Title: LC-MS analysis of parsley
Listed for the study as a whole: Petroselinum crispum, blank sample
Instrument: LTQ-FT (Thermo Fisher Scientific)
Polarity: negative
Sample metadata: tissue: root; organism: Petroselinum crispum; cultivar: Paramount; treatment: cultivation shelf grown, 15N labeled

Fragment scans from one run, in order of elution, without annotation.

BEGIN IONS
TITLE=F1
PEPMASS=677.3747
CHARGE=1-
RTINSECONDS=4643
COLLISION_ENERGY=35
397.2297 100
398.3198 73
415.3336 49
416.3195 40
305.1374 10
288.1972 10
235.2189 8
632.4850 6
660.4564 6
642.4539 5
626.6071 4
644.8693 3
317.2292 3
286.9502 3
END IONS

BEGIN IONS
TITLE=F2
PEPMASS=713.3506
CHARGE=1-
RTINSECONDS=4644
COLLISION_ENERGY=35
397.3080 100
537.3502 53
415.2396 50
505.3224 49
677.2674 34
519.2911 23
699.3784 15
235.0052 12
669.4163 10
667.6999 8
523.4418 8
305.3724 8
311.2310 7
254.0043 7
END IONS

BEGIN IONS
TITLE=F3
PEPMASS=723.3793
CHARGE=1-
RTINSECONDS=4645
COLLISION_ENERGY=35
677.2515 100
397.2703 10
415.2930 2
END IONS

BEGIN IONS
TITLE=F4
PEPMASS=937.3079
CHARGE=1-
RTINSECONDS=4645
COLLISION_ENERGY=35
818.2546 100
817.1620 78
625.2905 72
680.3033 65
774.2850 54
626.3294 51
679.2773 46
773.2118 30
746.2156 16
654.1296 15
462.4066 11
652.8981 10
697.2881 8
461.2619 8
END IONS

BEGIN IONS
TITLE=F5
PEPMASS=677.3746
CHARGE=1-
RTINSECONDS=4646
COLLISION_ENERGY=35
397.2240 100
398.1949 57
416.2346 25
415.3210 21
235.2157 10
659.6163 8
305.1890 6
280.3125 6
631.9977 5
586.3525 4
665.8553 4
470.2916 4
603.3183 4
660.4570 4
END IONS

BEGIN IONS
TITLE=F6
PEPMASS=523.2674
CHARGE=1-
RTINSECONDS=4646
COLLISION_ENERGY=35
504.7358 100
503.2716 92
251.2455 85
477.0471 68
387.3935 53
487.3604 49
377.0479 47
445.4713 46
373.2643 46
347.3961 45
370.1630 42
482.3416 23
451.2401 22
363.0610 22
END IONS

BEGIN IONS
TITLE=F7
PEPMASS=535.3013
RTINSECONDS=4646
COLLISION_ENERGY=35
489.2640 100
252.2353 46
251.2350 41
488.4612 34
253.1855 22
517.4586 12
518.3356 9
491.3215 9
498.1960 8
487.4563 7
255.0532 7
498.9970 5
516.7330 4
497.1587 4
END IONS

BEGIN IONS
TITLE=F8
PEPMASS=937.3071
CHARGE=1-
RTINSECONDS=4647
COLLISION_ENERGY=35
818.2770 100
625.2921 89
817.1653 84
679.2832 70
680.4402 65
626.4001 61
774.2838 56
773.2514 45
461.2678 14
653.1141 13
746.2752 8
609.4416 7
799.5168 7
654.2621 7
END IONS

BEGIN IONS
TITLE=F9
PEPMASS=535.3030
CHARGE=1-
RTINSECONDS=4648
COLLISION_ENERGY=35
489.1900 100
251.2823 43
252.2630 33
488.2655 21
487.2811 13
504.2997 7
499.4101 7
500.0729 6
517.6204 5
497.3500 5
237.2235 5
351.8609 4
498.2361 4
353.0114 4
END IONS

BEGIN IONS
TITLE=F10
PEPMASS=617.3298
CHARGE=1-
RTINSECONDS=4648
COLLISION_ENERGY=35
359.1871 100
572.9189 47
571.1750 38
417.1224 34
545.3787 31
529.6124 21
580.1091 19
437.3643 17
489.0543 16
340.9858 13
527.2081 12
589.4396 12
370.9775 12
567.1127 10
END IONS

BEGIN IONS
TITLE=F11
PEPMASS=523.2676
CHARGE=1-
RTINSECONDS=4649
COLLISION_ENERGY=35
505.3366 100
479.4777 67
487.3265 61
243.1566 53
443.2028 30
514.8331 27
485.1942 27
447.1547 27
477.1820 24
385.1603 24
451.6994 24
244.9175 23
317.2903 17
353.0859 17
END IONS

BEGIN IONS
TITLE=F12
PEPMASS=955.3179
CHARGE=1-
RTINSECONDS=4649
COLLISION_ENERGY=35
487.3056 100
835.2653 21
817.4266 17
803.3928 14
937.6894 12
936.8359 12
816.3860 10
834.2622 9
818.6225 7
367.0651 7
352.9906 6
815.6161 5
598.1351 5
665.1367 5
END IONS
